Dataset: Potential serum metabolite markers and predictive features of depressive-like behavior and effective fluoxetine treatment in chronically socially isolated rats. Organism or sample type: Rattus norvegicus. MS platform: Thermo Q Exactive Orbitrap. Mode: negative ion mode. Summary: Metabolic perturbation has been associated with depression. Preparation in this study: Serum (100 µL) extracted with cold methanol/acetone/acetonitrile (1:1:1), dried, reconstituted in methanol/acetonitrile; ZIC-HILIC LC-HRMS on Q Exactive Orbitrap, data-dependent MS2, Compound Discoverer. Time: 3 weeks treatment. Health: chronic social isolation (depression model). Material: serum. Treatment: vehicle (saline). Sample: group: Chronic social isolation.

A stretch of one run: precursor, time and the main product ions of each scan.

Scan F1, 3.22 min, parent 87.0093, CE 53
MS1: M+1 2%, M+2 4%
51.2941 = 14.6
75.1601 = 13.6
84.7606 = 16.4
87.0095 = 100.0

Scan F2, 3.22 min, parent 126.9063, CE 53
69.1152 = 1.0
82.9464 = 3.2
91.9740 = 1.0
126.9064 = 100.0

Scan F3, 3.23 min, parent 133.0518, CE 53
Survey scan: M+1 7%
57.0344 = 23.3
65.0985 = 10.8
71.0139 = 39.5
72.9933 = 37.8
87.0458 = 19.8
133.0519 = 100.0

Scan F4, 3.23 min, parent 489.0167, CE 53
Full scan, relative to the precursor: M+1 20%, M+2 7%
91.9733 = 38.8
103.8755 = 29.2
119.0516 = 100.0
163.0416 = 74.8
242.9985 = 44.4
245.0124 = 61.6
250.1625 = 31.4
377.3980 = 34.9

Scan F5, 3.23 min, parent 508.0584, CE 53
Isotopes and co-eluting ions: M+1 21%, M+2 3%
75.1014 = 28.7
91.9746 = 100.0
95.0547 = 34.5
119.0516 = 74.3
165.0551 = 35.1
198.9586 = 38.3
245.0137 = 78.8
370.7406 = 32.8
441.0928 = 42.7

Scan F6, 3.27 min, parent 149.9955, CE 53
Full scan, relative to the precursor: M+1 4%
60.0580 = 44.5
75.9840 = 51.9
110.9660 = 61.0
113.0614 = 53.1
149.9956 = 100.0

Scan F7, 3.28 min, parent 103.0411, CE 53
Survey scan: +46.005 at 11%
57.0343 = 57.7
59.0136 = 100.0
73.0297 = 21.5
91.9743 = 22.1
103.0412 = 57.6

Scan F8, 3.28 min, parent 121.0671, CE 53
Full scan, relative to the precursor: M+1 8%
91.9758 = 43.9
97.0835 = 36.4
113.8547 = 33.0
121.0674 = 100.0

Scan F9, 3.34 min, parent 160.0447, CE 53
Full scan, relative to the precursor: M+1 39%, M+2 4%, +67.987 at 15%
51.2096 = 53.2
65.0384 = 68.9
84.0102 = 66.8
91.9732 = 100.0
93.6670 = 58.3

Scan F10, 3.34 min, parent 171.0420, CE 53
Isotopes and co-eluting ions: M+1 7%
53.3827 = 22.7
57.6366 = 20.3
74.7455 = 22.9
77.8202 = 21.2
91.9732 = 47.0
93.4968 = 24.2
94.7381 = 20.4
97.3463 = 22.4
100.0415 = 100.0
127.0530 = 29.0

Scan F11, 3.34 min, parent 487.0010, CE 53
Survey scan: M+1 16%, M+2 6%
91.9715 = 58.9
91.9766 = 100.0
119.0521 = 78.2
163.0414 = 73.7
212.8758 = 57.5

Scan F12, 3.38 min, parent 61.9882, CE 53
61.9883 = 100.0

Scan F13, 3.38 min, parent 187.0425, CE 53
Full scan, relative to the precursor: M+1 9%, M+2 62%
52.0383 = 4.6
71.0019 = 5.2
115.0222 = 100.0
159.9127 = 6.0
187.0428 = 75.5

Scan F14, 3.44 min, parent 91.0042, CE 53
58.8809 = 89.8
70.1460 = 82.7
71.0967 = 100.0
82.2194 = 77.9

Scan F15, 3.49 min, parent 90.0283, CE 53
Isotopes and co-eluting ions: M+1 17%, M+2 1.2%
72.0172 = 3.4
85.9584 = 1.4
88.0125 = 2.3
90.0284 = 100.0

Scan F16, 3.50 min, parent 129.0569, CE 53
68.9980 = 38.3
84.9437 = 59.7
85.0301 = 22.8
86.0016 = 23.5
99.0098 = 65.6
113.9970 = 30.5
129.0570 = 100.0

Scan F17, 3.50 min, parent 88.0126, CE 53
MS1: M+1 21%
63.0100 = 20.4
65.8835 = 26.0
70.9133 = 24.8
88.0128 = 100.0

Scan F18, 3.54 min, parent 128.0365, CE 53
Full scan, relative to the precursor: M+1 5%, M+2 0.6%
82.0305 = 2.3
84.0462 = 1.0
128.0368 = 100.0

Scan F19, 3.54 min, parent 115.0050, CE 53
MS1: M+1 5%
71.0139 = 100.0
91.9746 = 12.4
115.0056 = 12.7

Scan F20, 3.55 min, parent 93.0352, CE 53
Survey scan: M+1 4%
65.0396 = 4.7
75.0243 = 0.6
93.0355 = 100.0

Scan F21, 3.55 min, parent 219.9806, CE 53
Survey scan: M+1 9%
66.0430 = 1.7
81.9537 = 1.5
91.9762 = 1.0
93.0354 = 20.2
94.0388 = 100.0
96.0433 = 2.9
98.9573 = 1.9
138.0290 = 31.2
140.0338 = 3.9
219.9810 = 7.0

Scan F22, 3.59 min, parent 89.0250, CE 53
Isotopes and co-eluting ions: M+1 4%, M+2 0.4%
71.0139 = 3.3
87.0094 = 2.2
89.0251 = 100.0

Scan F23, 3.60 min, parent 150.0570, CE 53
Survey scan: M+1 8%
91.9736 = 6.8
91.9788 = 4.3
93.0354 = 100.0
118.0314 = 10.5
150.0573 = 30.2

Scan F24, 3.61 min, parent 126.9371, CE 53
58.3585 = 18.6
58.7320 = 20.0
58.8565 = 20.3
72.8279 = 21.5
82.9466 = 100.0
89.3503 = 20.6
93.5399 = 19.9

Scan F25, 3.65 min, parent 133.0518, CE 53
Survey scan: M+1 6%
71.0142 = 34.5
72.9933 = 44.3
75.0090 = 23.8
91.9751 = 58.3
133.0520 = 100.0

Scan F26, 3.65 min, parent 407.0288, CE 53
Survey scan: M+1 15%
91.9728 = 11.6
93.0353 = 100.0
113.8417 = 10.1
137.0257 = 39.0
138.8305 = 11.2
148.1321 = 9.5
149.0670 = 9.5
216.9815 = 42.2
231.9742 = 10.3
379.8132 = 10.3

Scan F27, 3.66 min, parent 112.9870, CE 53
50.7648 = 5.5
62.5573 = 6.4
68.9958 = 100.0
69.8893 = 6.2
85.9207 = 7.8

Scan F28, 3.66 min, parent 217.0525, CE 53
65.0396 = 2.6
79.9577 = 1.5
93.0354 = 100.0
96.9610 = 4.2
137.0257 = 33.2

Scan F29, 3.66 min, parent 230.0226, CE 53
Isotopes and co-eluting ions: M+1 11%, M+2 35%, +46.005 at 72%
58.9134 = 50.8
85.9063 = 51.5
107.0392 = 100.0
140.0428 = 59.2
152.9169 = 53.0

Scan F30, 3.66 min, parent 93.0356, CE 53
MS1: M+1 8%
65.0145 = 0.7
65.0396 = 5.2
65.9984 = 0.6
93.0354 = 100.0
